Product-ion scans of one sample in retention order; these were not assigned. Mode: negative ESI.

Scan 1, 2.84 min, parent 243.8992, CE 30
ProductMz	61.9870	72.9918	103.9190	151.9131	197.9060	215.9203	243.8993
Abund	100	2	1	2	41	1	40

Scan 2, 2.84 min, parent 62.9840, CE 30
ProductMz	62.9841	62.9910
Abund	100	30

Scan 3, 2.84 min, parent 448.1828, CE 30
ProductMz	61.9870	205.0504
Abund	100	1

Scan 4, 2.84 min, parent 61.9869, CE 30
ProductMz	61.9870
Abund	100

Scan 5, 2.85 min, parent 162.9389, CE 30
ProductMz	61.9870	116.9198
Abund	100	11

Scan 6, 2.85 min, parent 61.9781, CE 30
ProductMz	61.9870
Abund	100

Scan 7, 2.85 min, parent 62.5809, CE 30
ProductMz	61.9869	62.9839	62.9909
Abund	100	3	1

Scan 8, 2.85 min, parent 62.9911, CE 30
ProductMz	62.9841	62.9909
Abund	100	29

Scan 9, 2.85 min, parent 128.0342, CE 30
ProductMz	58.4288	112.9512	128.0343
Abund	1	2	100

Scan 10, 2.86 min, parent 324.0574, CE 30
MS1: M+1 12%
ProductMz	61.9870	175.0241
Abund	100	7

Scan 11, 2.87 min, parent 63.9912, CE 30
ProductMz	63.9913
Abund	100

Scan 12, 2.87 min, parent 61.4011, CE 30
ProductMz	61.3985	61.5822	61.7272	61.8533
Abund	43	20	32	100

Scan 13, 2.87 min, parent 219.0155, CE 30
ProductMz	53.2184	61.1918	67.4963	71.3737	82.1211	120.9952	194.9776	216.4914
Abund	37	39	37	44	40	100	57	100

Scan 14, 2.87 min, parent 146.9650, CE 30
ProductMz	58.5950	61.9870	97.8863	110.6563
Abund	1	100	1	1

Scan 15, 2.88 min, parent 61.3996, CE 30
ProductMz	61.3985	61.5820	61.8529
Abund	85	39	100

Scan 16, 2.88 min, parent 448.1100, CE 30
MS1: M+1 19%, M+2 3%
ProductMz	61.9870	205.0506
Abund	100	1

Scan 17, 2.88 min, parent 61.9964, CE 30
ProductMz	61.9870
Abund	100

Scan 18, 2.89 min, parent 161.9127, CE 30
ProductMz	61.9870	115.9196	161.9128
Abund	8	100	31

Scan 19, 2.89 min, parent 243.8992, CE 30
ProductMz	61.9870	72.9917	84.0080	103.9190	151.9129	197.9060	215.9198	243.8994
Abund	100	2	1	2	2	43	1	40

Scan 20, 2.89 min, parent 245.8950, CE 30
ProductMz	61.9870	63.9911	153.9079	199.9012	245.8948
Abund	100	2	1	42	46

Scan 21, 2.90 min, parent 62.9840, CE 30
ProductMz	62.9841	62.9909
Abund	100	30

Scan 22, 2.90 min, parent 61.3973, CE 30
ProductMz	61.3974	61.5800	61.8528
Abund	70	69	100

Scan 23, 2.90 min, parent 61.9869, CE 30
ProductMz	61.9870
Abund	100

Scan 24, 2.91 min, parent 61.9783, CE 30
ProductMz	61.9870
Abund	100

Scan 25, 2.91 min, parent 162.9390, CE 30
ProductMz	61.9870	116.9197
Abund	100	11

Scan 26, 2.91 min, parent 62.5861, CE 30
ProductMz	61.9869	62.9839	62.9909
Abund	100	3	1

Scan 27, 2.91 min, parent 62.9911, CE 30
ProductMz	62.9841	62.9909
Abund	100	31

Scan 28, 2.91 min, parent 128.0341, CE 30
ProductMz	79.0367	79.7886	83.2888	114.5812	128.0343
Abund	2	2	1	2	100

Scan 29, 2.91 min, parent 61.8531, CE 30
ProductMz	61.9870
Abund	100

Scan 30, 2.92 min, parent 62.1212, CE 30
ProductMz	61.9870
Abund	100

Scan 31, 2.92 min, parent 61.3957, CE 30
ProductMz	61.3942	61.4204	61.5799	61.8530
Abund	100	24	26	39

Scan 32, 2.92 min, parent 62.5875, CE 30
ProductMz	61.9869	62.9839	62.9909
Abund	100	3	1

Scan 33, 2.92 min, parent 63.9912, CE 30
ProductMz	63.9912
Abund	100

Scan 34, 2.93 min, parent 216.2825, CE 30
ProductMz	59.0125	124.8908	138.9753	157.0142	188.8937	213.9551
Abund	16	14	12	16	14	100

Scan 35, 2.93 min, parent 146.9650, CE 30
ProductMz	50.7834	61.9870	71.0407	123.0606
Abund	1	100	1	2

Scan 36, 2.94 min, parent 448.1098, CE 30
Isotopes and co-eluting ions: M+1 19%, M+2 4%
ProductMz	61.9870	205.0500
Abund	100	1

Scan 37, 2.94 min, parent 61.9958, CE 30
ProductMz	61.9870
Abund	100

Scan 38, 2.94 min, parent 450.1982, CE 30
ProductMz	61.9870	62.9840	63.9913
Abund	100	1	13

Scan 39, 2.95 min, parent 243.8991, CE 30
ProductMz	61.9870	72.9917	103.9189	151.9131	197.9060	243.8994
Abund	100	1	1	2	41	39

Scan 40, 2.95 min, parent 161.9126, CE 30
ProductMz	61.9870	115.9196	115.9398	161.9128
Abund	9	100	1	29

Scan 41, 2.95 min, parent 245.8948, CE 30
ProductMz	61.9870	63.9914	153.9077	199.9013	245.8948
Abund	100	1	2	39	37

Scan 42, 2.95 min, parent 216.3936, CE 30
ProductMz	59.0123	85.0284	151.8845	188.8949
Abund	83	100	83	97

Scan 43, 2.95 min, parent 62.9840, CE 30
ProductMz	62.9841	62.9911
Abund	100	31

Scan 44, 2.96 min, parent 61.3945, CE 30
ProductMz	61.3938	61.4205	61.5777	61.5904	61.8530
Abund	100	25	24	26	86

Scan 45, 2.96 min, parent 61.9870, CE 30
ProductMz	61.9870
Abund	100

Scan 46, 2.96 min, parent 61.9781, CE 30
ProductMz	61.9870
Abund	100

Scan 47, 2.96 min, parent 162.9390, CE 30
ProductMz	61.9870	116.9198
Abund	100	9

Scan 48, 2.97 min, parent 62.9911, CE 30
ProductMz	62.9841	62.9909
Abund	100	31

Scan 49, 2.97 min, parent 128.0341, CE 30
ProductMz	50.0074	64.9131	82.0284	105.9242	128.0343
Abund	1	1	2	1	100

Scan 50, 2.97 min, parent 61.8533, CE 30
ProductMz	61.9870
Abund	100

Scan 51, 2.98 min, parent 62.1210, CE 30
ProductMz	61.9870
Abund	100

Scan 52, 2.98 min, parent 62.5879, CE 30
ProductMz	61.9869	62.9839	62.9910
Abund	100	2	1

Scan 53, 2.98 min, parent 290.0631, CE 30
ProductMz	51.5846	61.9870	103.7857	114.5794	123.8463	151.6122	184.7073	194.1748
Abund	2	100	2	2	2	2	2	2

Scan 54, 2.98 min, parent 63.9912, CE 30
ProductMz	63.9913
Abund	100

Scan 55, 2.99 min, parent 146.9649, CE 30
ProductMz	61.9870
Abund	100

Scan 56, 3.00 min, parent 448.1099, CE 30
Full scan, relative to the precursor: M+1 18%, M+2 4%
ProductMz	61.9870	205.0502
Abund	100	1

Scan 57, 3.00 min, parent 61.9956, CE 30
ProductMz	61.9870
Abund	100

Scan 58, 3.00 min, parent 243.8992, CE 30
ProductMz	61.9870	103.9187	151.9132	197.9060	215.9200	243.8994
Abund	100	1	2	44	2	42

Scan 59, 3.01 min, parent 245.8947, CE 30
ProductMz	61.9870	63.9912	153.9086	199.9014	245.8949
Abund	100	2	2	41	41

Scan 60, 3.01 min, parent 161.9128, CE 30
ProductMz	61.9870	115.8994	115.9196	161.9128
Abund	8	1	100	31

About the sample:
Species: Arabidopsis thaliana
MS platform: Thermo Q Exactive HF hybrid Orbitrap
Preparation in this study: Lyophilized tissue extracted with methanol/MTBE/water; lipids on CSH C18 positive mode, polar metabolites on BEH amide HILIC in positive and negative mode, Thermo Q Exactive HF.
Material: plant tissue
Method: HILIC amide, negative mode
Study: Arabidopsis Nit1 knockout metabolomics
